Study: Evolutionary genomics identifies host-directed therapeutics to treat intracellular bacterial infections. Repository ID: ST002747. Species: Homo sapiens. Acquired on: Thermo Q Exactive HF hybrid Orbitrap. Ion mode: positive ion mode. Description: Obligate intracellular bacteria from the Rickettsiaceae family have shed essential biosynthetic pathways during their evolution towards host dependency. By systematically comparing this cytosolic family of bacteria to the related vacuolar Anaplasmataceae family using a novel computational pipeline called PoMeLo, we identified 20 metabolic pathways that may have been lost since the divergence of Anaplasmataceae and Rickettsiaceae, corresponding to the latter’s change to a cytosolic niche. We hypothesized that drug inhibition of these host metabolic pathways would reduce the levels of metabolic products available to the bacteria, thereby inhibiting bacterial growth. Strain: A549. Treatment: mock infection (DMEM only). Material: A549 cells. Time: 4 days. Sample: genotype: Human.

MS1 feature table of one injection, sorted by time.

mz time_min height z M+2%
134.0810 9.13 3.0e5 - -
220.0815 9.13 3.0e5 - -
144.9821 9.13 2.7e5 - -
345.2242 9.13 2.3e5 - -
114.0913 9.14 1.0e6 - -
406.2319 9.14 5.5e5 2 -
255.1450 9.14 4.9e5 - -
645.3929 9.14 4.6e5 - -
288.1188 9.14 4.4e5 - -
317.2181 9.14 3.7e5 1 -
186.0871 9.14 3.5e5 - -
332.1448 9.14 3.3e5 - -
196.0733 9.14 3.3e5 - -
425.2502 9.14 2.5e5 - -
237.0538 9.14 2.3e5 - -
100.0756 9.15 2.1e6 - -
186.1235 9.15 5.5e5 - -
347.2285 9.15 4.5e5 - -
491.1567 9.15 4.3e5 - -
77.0390 9.15 3.5e5 - -
374.0372 9.15 3.3e5 - -
156.0418 9.17 2.9e6 - -
91.7850 9.17 2.7e6 - -
183.3733 9.17 1.8e6 - -
184.7769 9.17 1.7e6 - -
206.6536 9.17 1.3e6 - -
375.2235 9.17 1.2e6 - -
242.1259 9.17 7.2e5 - -
454.1818 9.17 6.7e5 - -
104.1069 9.17 1.6e6 - -
88.0393 9.18 3.0e6 - -
207.0976 9.18 1.3e6 - -
80.9738 9.18 5.6e5 - -
116.0342 9.19 1.6e6 - -
304.0318 9.19 1.1e6 - -
231.0263 9.19 1.1e6 - -
74.0600 9.19 8.2e5 - -
74.0236 9.19 6.8e5 - -
364.0637 9.19 6.8e5 - -
323.1998 9.19 1.7e6 - -
116.0106 9.19 8.7e5 - -
248.0530 9.19 6.3e5 - -
274.1871 9.20 9.2e5 - -
248.1240 9.20 4.3e5 - -
163.0713 9.21 1.4e6 - -
249.0537 9.21 1.2e6 - -
474.2918 9.21 8.6e5 - -
196.9611 9.23 1.1e6 - -
140.0106 9.23 5.6e5 - -
319.1396 9.23 5.5e5 - -
428.0362 9.23 3.8e5 - -
834.4179 9.23 2.3e5 - -
328.6953 9.23 1.7e6 2 -
255.1449 9.23 1.2e6 - -
277.1027 9.23 9.6e5 - -
204.0976 9.23 4.9e5 - -
316.8503 9.23 2.9e5 - -
191.0660 9.24 9.9e5 - -
175.1441 9.24 7.6e5 - -
189.1344 9.24 4.0e5 - -
835.0863 9.24 3.5e5 - -
658.8682 9.24 2.3e5 2 -
380.2345 9.24 2.3e5 - -
343.2028 9.25 8.6e5 2 -
190.0821 9.25 4.5e5 - -
214.0697 9.25 2.5e5 - -
214.1054 9.25 2.5e5 - -
172.1204 9.25 6.4e5 2 -
184.0546 9.25 5.2e5 - -
278.1531 9.25 3.0e5 - -
154.0166 9.25 2.8e5 - -
472.7809 9.25 2.3e5 - -
472.2794 9.26 1.0e6 - -
77.0390 9.26 3.9e5 - -
250.1529 9.26 3.3e5 - -
338.1820 9.27 1.3e6 1 -
472.0290 9.27 1.3e6 2 -
349.0540 9.27 9.1e5 - -
276.1188 9.27 8.3e5 - -
211.0383 9.27 7.0e5 - -
343.2339 9.27 6.4e5 - -
553.2818 9.27 5.9e5 2 -
227.1138 9.27 4.5e5 - -
351.2003 9.27 4.2e5 - -
331.2084 9.27 3.3e5 - -
629.0358 9.27 3.0e5 3 -
144.9820 9.28 9.8e5 - -
569.3288 9.28 6.1e5 1 -
130.0862 9.28 5.1e5 - -
146.9802 9.28 3.9e5 - -
450.2628 9.28 2.9e5 2 -
263.0523 9.28 2.8e5 - -
476.2820 9.28 2.4e5 - -
235.0922 9.28 1.4e6 1 -
185.1157 9.28 1.0e6 2 -
214.1487 9.28 2.4e5 - -
214.1012 9.29 6.0e5 - -
123.5942 9.29 5.1e5 - -
324.7004 9.30 6.0e5 2 -
253.1292 9.30 2.9e5 - -
317.2182 9.30 2.7e5 - -
272.1602 9.30 2.3e5 - -
72.0807 9.30 1.0e6 - -
262.1031 9.30 6.9e5 - -
163.0713 9.30 5.7e5 - -
288.1757 9.30 4.1e5 - -
307.7081 9.30 3.8e5 - -
97.0284 9.31 1.0e6 - -
204.0977 9.31 5.5e5 - -
234.1082 9.31 5.4e5 - -
248.0528 9.31 3.6e5 - -
253.0081 9.31 2.4e5 - -
89.1072 9.32 1.4e6 - -
534.9400 9.32 5.4e5 3 -
213.0156 9.32 4.2e5 - -
157.1349 9.32 6.4e5 - -
760.3037 9.32 4.5e5 2 -
676.1617 9.32 4.1e5 - -
869.2048 9.32 3.1e5 - -
731.6305 9.32 2.6e5 - -
760.6807 9.33 6.6e5 - -
214.0731 9.33 3.3e5 - -
303.2024 9.33 3.2e5 - -
772.9271 9.33 2.6e5 - -
761.0565 9.33 2.5e5 - -
89.1073 9.34 3.0e6 1 -
72.0808 9.34 3.0e6 1 -
760.5551 9.34 1.0e6 - -
238.0919 9.34 9.4e5 - -
310.1758 9.34 4.7e5 - -
785.0486 9.34 3.8e5 - -
772.6762 9.34 3.7e5 2 -
535.6079 9.34 3.0e5 - -
475.2867 9.34 2.5e5 - -
106.0498 9.34 2.4e5 - -
214.0799 9.35 6.9e5 - -
760.4311 9.35 5.8e5 2 -
301.1519 9.35 5.5e5 - -
688.8872 9.35 4.9e5 2 -
676.0513 9.35 3.8e5 3 -
681.0068 9.35 3.2e5 3 -
676.4943 9.35 2.7e5 - -
784.9243 9.35 2.6e5 - -
263.0872 9.35 1.2e6 1 -
275.1347 9.35 5.7e5 - -
785.2990 9.35 3.1e5 - -
207.6390 9.35 2.9e5 - -
869.3473 9.35 2.9e5 - -
676.6812 9.35 2.8e5 3 -
245.0765 9.35 2.4e5 - -
484.2761 9.35 2.2e5 - -
100.0759 9.36 1.6e6 - -
184.1178 9.36 5.9e5 - -
389.2141 9.36 4.6e5 - -
219.6390 9.36 3.8e5 - -
233.0588 9.37 1.4e6 - -
255.0642 9.37 7.9e5 - -
467.7643 9.37 5.7e5 2 -
213.6390 9.37 5.4e5 2 -
606.3713 9.37 4.6e5 2 -
142.9480 9.37 4.3e5 - -
676.2735 9.37 3.4e5 - -
171.1128 9.37 3.1e5 - -
215.0483 9.37 2.7e5 - -
309.1289 9.37 1.3e6 - -
161.1283 9.37 1.0e6 - -
227.1136 9.37 9.2e5 - -
447.2423 9.37 7.8e5 2 -
546.2026 9.37 5.7e5 - -
292.1024 9.37 5.1e5 - -
293.0977 9.37 3.4e5 - -
863.7367 9.37 3.0e5 3 -
195.1225 9.37 2.8e5 - -
514.1015 9.37 2.8e5 - -
423.2527 9.37 2.7e5 - -
356.1655 9.37 2.7e5 - -
743.4323 9.37 2.4e5 3 -
144.1019 9.37 2.3e5 - -
100.0756 9.38 1.9e6 - -
221.0767 9.38 6.4e5 - -
435.2080 9.38 5.0e5 - -
172.1080 9.38 4.2e5 - -
868.9183 9.38 3.2e5 - -
335.0636 9.38 2.2e5 - -
189.1344 9.39 7.1e5 - -
184.0263 9.39 6.7e5 - -
209.1390 9.39 6.5e5 2 -
276.1188 9.39 5.4e5 - -
83.0603 9.39 5.2e5 - -
286.6608 9.39 3.1e5 - -
744.1005 9.39 2.8e5 - -
635.8424 9.39 2.7e5 2 -
260.1714 9.39 7.8e5 - -
137.0911 9.39 7.3e5 - -
387.6980 9.39 6.5e5 2 -
184.0287 9.39 5.8e5 - -
405.7141 9.39 3.9e5 - -
138.0549 9.39 3.5e5 - -
95.0604 9.39 3.0e5 - -
235.0922 9.40 1.6e6 1 -
157.0742 9.40 6.2e5 - -
217.0818 9.40 5.4e5 - -
175.1189 9.40 5.3e5 - -
844.7859 9.40 4.4e5 1 -
361.2079 9.40 4.2e5 - -
204.0866 9.41 2.2e6 1 9
690.4159 9.41 7.0e5 2 -
715.9273 9.41 6.2e5 2 -
178.0585 9.41 5.0e5 - -
578.2665 9.41 4.1e5 - -
845.4549 9.41 3.4e5 - -
322.7096 9.41 3.3e5 - -
543.2596 9.41 3.0e5 3 -
130.1226 9.41 2.9e5 - -
470.1436 9.41 2.7e5 - -
146.0811 9.41 2.6e5 - -
339.1425 9.41 2.4e5 - -
148.0604 9.41 2.4e5 - -
331.0356 9.41 1.5e6 1 -
234.1082 9.41 5.9e5 - -
460.6132 9.41 5.6e5 3 -
380.2396 9.41 2.8e5 2 -
718.7924 9.41 2.7e5 - -
451.2662 9.41 2.6e5 2 -
144.0654 9.41 2.6e5 - -
198.1764 9.41 2.5e5 - -
307.5066 9.41 2.5e5 - -
214.1051 9.41 2.4e5 - -
193.0818 9.42 3.0e6 1 -
306.1292 9.42 2.7e6 1 -
184.0547 9.42 4.6e5 - -
302.0632 9.42 4.3e5 - -
214.1086 9.42 2.5e5 - -
725.3628 9.42 2.3e5 - -
170.0922 9.43 1.9e6 - -
93.0738 9.43 1.5e6 - -
485.1296 9.43 4.3e5 - -
221.0847 9.43 2.5e5 - -
324.0452 9.43 2.3e5 - -
602.8249 9.44 1.1e6 2 -
190.0820 9.44 5.1e5 - -
343.2085 9.44 2.6e5 - -
752.0179 9.44 2.4e6 3 -
757.6939 9.44 1.7e6 3 -
380.1117 9.44 8.1e5 - -
473.2004 9.44 4.9e5 - -
184.0917 9.44 4.2e5 - -
619.5472 9.44 4.0e5 - -
359.1558 9.44 3.4e5 - -
774.4328 9.44 3.2e5 - -
491.7632 9.44 2.5e5 - -
405.2264 9.44 2.3e5 - -
566.3531 9.45 1.7e6 2 -
261.1191 9.45 1.0e6 - -
773.9309 9.45 7.6e5 - -
619.3467 9.45 7.0e5 - -
120.0655 9.45 5.8e5 - -
619.7481 9.45 5.1e5 - -
773.6806 9.45 4.5e5 2 -
349.7005 9.45 3.7e5 - -
759.3447 9.45 3.4e5 3 -
551.3257 9.46 5.7e5 2 -
304.1001 9.46 2.6e5 - -
221.1493 9.46 1.1e6 - -
214.1013 9.48 6.4e5 - -
77.0390 9.48 4.7e5 - -
180.1502 9.48 4.2e5 - -
365.2287 9.48 2.5e6 1 -
260.1715 9.48 1.7e6 1 -
176.1159 9.48 1.4e6 - -
410.2325 9.48 1.3e6 2 -
183.1599 9.48 7.9e5 - -
130.0974 9.48 5.1e5 - -
304.1871 9.48 4.8e5 - -
364.2223 9.48 4.1e5 - -
197.1009 9.48 3.6e5 - -
290.1820 9.48 3.5e5 - -
165.1002 9.48 3.5e5 - -
485.7530 9.48 3.0e5 2 -
278.1279 9.48 2.9e5 - -
123.1145 9.48 2.3e5 - -
263.0872 9.49 8.5e5 - -
257.1242 9.49 8.3e5 - -
648.8300 9.49 4.1e5 2 -
295.0774 9.49 3.0e5 - -
158.0923 9.49 3.0e5 - -
334.1242 9.49 2.4e5 - -
265.1581 9.49 2.4e5 - -
164.1362 9.49 2.3e5 - -
93.0738 9.50 1.4e6 - -
243.1576 9.51 7.5e5 2 -
378.1768 9.51 6.7e5 - -
184.0550 9.51 3.7e5 - -
345.1403 9.51 2.6e5 - -
152.1077 9.51 2.3e5 - -
348.1770 9.51 2.2e6 2 -
262.1033 9.51 6.5e5 - -
292.6972 9.51 2.5e5 - -
433.1927 9.51 2.5e5 - -
695.3464 9.51 2.4e5 - -
214.1014 9.52 4.8e5 - -
596.0764 9.52 3.2e5 - -
757.1597 9.52 2.5e5 - -
184.0656 9.53 2.5e6 - -
329.1929 9.53 7.0e5 - -
220.0924 9.53 6.4e5 - -
74.0600 9.53 6.0e5 - -
258.1099 9.53 4.6e5 - -
612.8141 9.53 3.9e5 2 -
809.1913 9.53 3.6e5 - -
184.0971 9.53 3.6e5 - -
392.7552 9.53 3.2e5 - -
808.9405 9.53 3.0e5 - -
810.1318 9.53 2.6e5 - -
261.6607 9.53 2.4e5 - -
184.0852 9.53 1.7e6 - -
109.0284 9.53 8.4e5 - -
260.0529 9.53 6.4e5 - -
488.2825 9.53 3.8e5 - -
283.0189 9.53 3.5e5 - -
285.1974 9.53 2.7e5 - -
243.0263 9.54 2.2e6 - -
114.0662 9.54 1.0e6 - -
184.1193 9.54 8.8e5 - -
184.0578 9.54 7.6e5 - -
302.8348 9.54 7.0e5 3 -
184.0246 9.54 5.9e5 - -
77.0389 9.54 3.5e5 - -
817.0146 9.54 3.1e5 - -
559.3453 9.54 3.0e5 2 -
453.7485 9.54 2.7e5 - -
84.0807 9.55 3.0e6 1 -
206.0552 9.55 2.0e6 1 -
677.8878 9.55 5.1e5 2 -
112.0505 9.55 2.7e5 - -
345.2128 9.55 2.5e5 - -
324.0589 9.55 2.3e6 1 -
138.1364 9.55 2.1e6 - -
92.1310 9.55 1.0e6 - -
274.0685 9.55 8.2e5 - -
184.0280 9.55 8.0e5 - -
250.0934 9.55 5.5e5 - -
298.0967 9.55 4.5e5 - -
427.2315 9.55 3.9e5 - -
184.0550 9.55 3.9e5 - -
169.0947 9.55 3.7e5 - -
407.1424 9.55 3.6e5 - -
236.1496 9.55 3.5e5 - -
355.9046 9.55 3.3e5 - -
88.7871 9.55 2.8e5 - -
247.1037 9.55 2.8e5 - -
353.1234 9.55 2.7e5 - -
541.2977 9.55 2.7e5 - -
184.1094 9.55 2.5e5 - -
470.1645 9.55 2.5e5 - -
184.1022 9.55 2.3e5 - -
246.1810 9.56 1.4e6 - -
148.1099 9.56 5.1e5 - -
154.1567 9.56 3.9e5 - -
100.0757 9.57 1.7e6 - -
330.1788 9.57 1.3e6 1 -
271.1525 9.57 1.3e6 2 -
421.1578 9.57 1.2e6 - -
549.0977 9.57 4.1e5 - -
802.1842 9.57 2.9e5 - -
276.1189 9.58 2.1e6 - -
129.1022 9.58 1.0e6 - -
357.1497 9.58 1.0e6 - -
112.9998 9.58 8.9e5 - -
458.1187 9.58 8.9e5 - -
297.0344 9.58 6.7e5 - -
268.1027 9.58 5.3e5 - -
317.1930 9.58 5.1e5 - -
286.1816 9.58 3.2e5 - -
281.1500 9.58 3.2e5 - -
437.9167 9.58 2.8e5 - -
360.2238 9.58 2.4e5 - -
808.4645 9.58 2.4e5 - -
428.1760 9.58 6.0e5 - -
201.1108 9.58 3.7e5 - -
516.6554 9.59 6.0e5 - -
184.0911 9.59 4.7e5 - -
301.1867 9.59 4.6e5 - -
491.3010 9.59 3.8e5 2 -
336.1400 9.59 3.7e5 - -
320.1088 9.59 2.6e5 - -
433.2445 9.59 2.4e5 - -
364.0650 9.60 2.9e6 1 -
603.3488 9.60 8.1e5 3 -
77.0390 9.60 3.6e5 - -
214.0738 9.60 3.0e5 - -
741.7160 9.60 2.3e5 3 -
534.3196 9.60 1.2e6 2 -
318.2023 9.60 7.9e5 - -
504.2943 9.60 6.2e5 3 -
516.8557 9.60 5.8e5 - -
645.5674 9.60 5.7e5 2 -
517.0560 9.60 4.0e5 - -
645.3160 9.60 3.8e5 - -
286.1576 9.60 3.7e5 - -
